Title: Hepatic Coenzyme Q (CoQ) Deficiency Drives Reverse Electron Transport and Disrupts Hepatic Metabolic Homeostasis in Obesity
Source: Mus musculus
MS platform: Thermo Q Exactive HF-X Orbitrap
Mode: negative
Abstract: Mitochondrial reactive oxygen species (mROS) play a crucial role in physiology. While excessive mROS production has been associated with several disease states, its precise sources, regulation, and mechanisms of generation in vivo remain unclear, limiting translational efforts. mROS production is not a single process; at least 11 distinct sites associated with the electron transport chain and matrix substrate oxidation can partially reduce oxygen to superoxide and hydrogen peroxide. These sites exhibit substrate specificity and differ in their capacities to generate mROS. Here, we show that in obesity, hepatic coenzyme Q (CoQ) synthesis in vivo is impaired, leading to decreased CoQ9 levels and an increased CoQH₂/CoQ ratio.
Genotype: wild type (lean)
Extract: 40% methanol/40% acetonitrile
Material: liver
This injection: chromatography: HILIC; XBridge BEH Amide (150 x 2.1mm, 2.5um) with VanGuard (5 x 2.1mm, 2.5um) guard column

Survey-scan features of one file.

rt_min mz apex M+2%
1.56 163.882 2.5e4 -
1.56 141.913 1.6e4 -
1.56 99.926 1.6e4 -
1.58 101.061 1.6e5 -
1.58 270.850 6.6e4 -
1.58 268.851 6.2e4 -
1.58 141.047 3.3e4 -
1.58 352.213 2.4e4 -
1.58 894.618 2.3e4 -
1.58 168.030 1.5e4 -
1.63 362.960 1.6e4 -
1.65 201.822 1.3e5 -
1.65 199.824 9.7e4 -
1.65 203.820 3.8e4 -
1.65 276.714 2.8e4 -
1.65 278.711 2.0e4 -
1.65 289.795 1.6e4 -
1.67 202.860 1.3e5 -
1.67 200.862 9.8e4 -
1.67 80.917 7.3e4 -
1.67 160.868 1.3e4 -
1.71 236.879 2.4e4 -
1.71 238.878 2.4e4 -
1.71 264.161 1.3e4 -
1.73 76.970 1.3e5 -
1.73 206.943 1.5e4 -
1.73 112.041 1.5e4 -
1.76 269.890 1.6e5 -
1.76 271.888 1.6e5 -
1.76 187.107 1.6e5 -
1.76 123.057 7.3e4 -
1.76 233.030 6.4e4 -
1.76 163.088 2.9e4 -
1.76 137.072 2.4e4 -
1.76 205.160 2.4e4 -
1.76 119.062 2.3e4 -
1.76 221.105 1.8e4 -
1.76 200.120 1.8e4 -
1.78 245.845 1.6e5 -
1.78 247.843 1.6e5 -
1.78 149.109 1.2e5 -
1.78 176.984 7.2e4 -
1.78 181.010 6.7e4 -
1.78 417.322 5.9e4 -
1.78 81.046 1.7e4 -
1.78 149.072 1.5e4 -
1.81 135.093 4.1e4 -
1.81 269.249 2.5e4 -
1.81 257.240 1.4e4 -
1.83 205.036 1.4e5 -
1.83 265.075 1.2e5 -
1.83 267.091 8.8e4 -
1.83 185.155 8.5e4 -
1.83 241.218 6.5e4 -
1.83 297.244 5.6e4 -
1.83 213.186 3.5e4 -
1.83 215.015 1.9e4 -
1.85 478.294 1.5e5 -
1.85 500.278 1.3e5 -
1.85 814.563 1.1e5 -
1.85 371.208 9.0e4 -
1.85 145.087 8.9e4 -
1.85 861.554 8.7e4 -
1.85 782.500 8.7e4 -
1.85 909.553 8.7e4 -
1.85 356.104 8.4e4 -
1.85 200.129 7.6e4 -
1.85 736.494 6.9e4 -
1.85 226.145 6.8e4 -
1.85 761.584 6.8e4 -
1.85 476.279 6.7e4 -
1.85 838.564 5.6e4 -
1.85 870.624 5.0e4 22
1.85 722.514 4.9e4 -
1.85 792.578 4.9e4 -
1.85 881.522 4.7e4 -
1.85 221.155 4.6e4 -
1.85 890.596 4.2e4 -
1.85 746.514 3.9e4 -
1.85 832.516 3.5e4 -
1.85 221.038 3.4e4 -
1.85 95.025 3.1e4 -
1.85 712.494 2.9e4 -
1.85 748.531 2.9e4 -
1.85 337.237 2.4e4 -
1.85 169.087 2.2e4 -
1.85 169.124 2.2e4 -
1.85 871.538 2.2e4 -
1.85 155.108 2.0e4 -
1.85 212.835 1.9e4 -
1.85 201.113 1.9e4 -
1.85 214.833 1.9e4 -
1.85 501.322 1.9e4 -
1.85 750.547 1.8e4 -
1.87 335.223 7.0e4 -
1.87 145.077 6.6e4 -
1.87 331.192 4.4e4 -
1.87 349.202 2.7e4 -
1.87 351.218 2.7e4 -
1.87 716.525 2.1e4 -
1.87 175.098 2.0e4 -
1.87 159.103 1.9e4 -
1.87 137.061 1.3e4 -
1.89 269.746 1.4e5 -
1.89 248.079 1.1e5 -
1.89 265.750 1.0e5 -
1.89 361.202 9.6e4 -
1.89 227.794 6.8e4 -
1.89 242.176 5.8e4 -
1.89 186.114 5.1e4 -
1.89 165.056 3.7e4 -
1.89 217.061 2.1e4 -
1.89 185.119 1.7e4 -
1.89 162.104 1.4e4 -
1.91 333.207 6.2e4 -
1.91 271.744 5.0e4 -
1.91 301.121 4.8e4 -
1.91 94.975 2.7e4 -
1.91 141.913 1.6e4 -
1.91 257.176 1.6e4 -
1.91 171.067 1.3e4 -
1.93 149.945 1.5e5 -
1.93 232.764 1.2e5 -
1.93 159.887 1.0e5 -
1.93 137.918 8.7e4 -
1.93 276.714 5.7e4 -
1.93 116.900 3.2e4 -
1.93 97.030 2.4e4 -
1.95 114.921 1.4e5 -
1.95 114.920 1.0e5 -
1.95 160.908 8.0e4 -
1.95 98.907 4.8e4 -
1.95 273.886 3.8e4 -
1.95 274.716 2.5e4 -
1.95 135.929 2.4e4 -
1.95 100.905 2.1e4 -
1.95 117.019 1.8e4 -
1.95 216.945 1.7e4 -
1.95 100.904 1.7e4 -
1.95 134.779 1.6e4 -
1.95 189.004 1.6e4 -
1.95 132.784 1.5e4 -
1.97 151.051 1.0e5 -
1.97 301.104 1.0e5 -
1.97 105.955 8.3e4 -
1.97 277.060 5.2e4 -
1.97 278.712 4.9e4 -
1.97 144.854 4.0e4 -
1.97 180.034 3.7e4 -
1.97 183.865 3.2e4 -
1.97 205.835 3.1e4 -
1.97 181.867 2.4e4 -
1.97 264.043 2.3e4 -
1.97 322.661 2.0e4 -
1.97 203.836 1.9e4 -
1.97 871.695 1.5e4 -
1.99 158.870 1.5e5 -
1.99 291.793 1.4e5 -
1.99 156.872 1.2e5 -
1.99 142.917 8.9e4 -
1.99 289.795 8.4e4 -
1.99 293.791 8.4e4 -
1.99 171.848 7.7e4 -
1.99 140.920 7.6e4 -
1.99 374.992 7.1e4 -
1.99 201.822 5.5e4 -
1.99 160.868 4.2e4 -
1.99 311.698 3.9e4 -
1.99 313.696 3.9e4 -
1.99 226.871 3.9e4 -
1.99 96.978 3.2e4 -
1.99 595.289 2.9e4 -
1.99 320.664 2.3e4 -
1.99 142.856 2.3e4 -
1.99 315.694 1.9e4 -
1.99 295.789 1.6e4 -
1.99 160.849 1.5e4 -
2.02 131.072 1.5e5 -
2.04 208.919 5.7e4 -
2.04 353.234 1.7e4 -
2.06 206.082 5.6e4 -
2.06 621.335 4.6e4 -
2.06 174.017 3.6e4 -
2.06 161.885 2.5e4 -
2.09 114.902 7.6e4 -
2.09 143.916 6.2e4 -
2.09 619.319 4.4e4 -
2.11 76.970 1.4e5 -
2.11 154.948 1.3e5 -
2.11 179.919 1.2e5 -
2.11 173.958 5.3e4 -
2.11 132.982 4.7e4 -
2.11 117.929 4.5e4 -
2.11 595.319 4.4e4 -
2.11 182.922 3.5e4 -
2.11 232.979 3.5e4 -
2.11 192.067 3.1e4 -
2.11 99.926 3.1e4 -
2.11 202.109 2.7e4 -
2.11 252.970 2.4e4 -
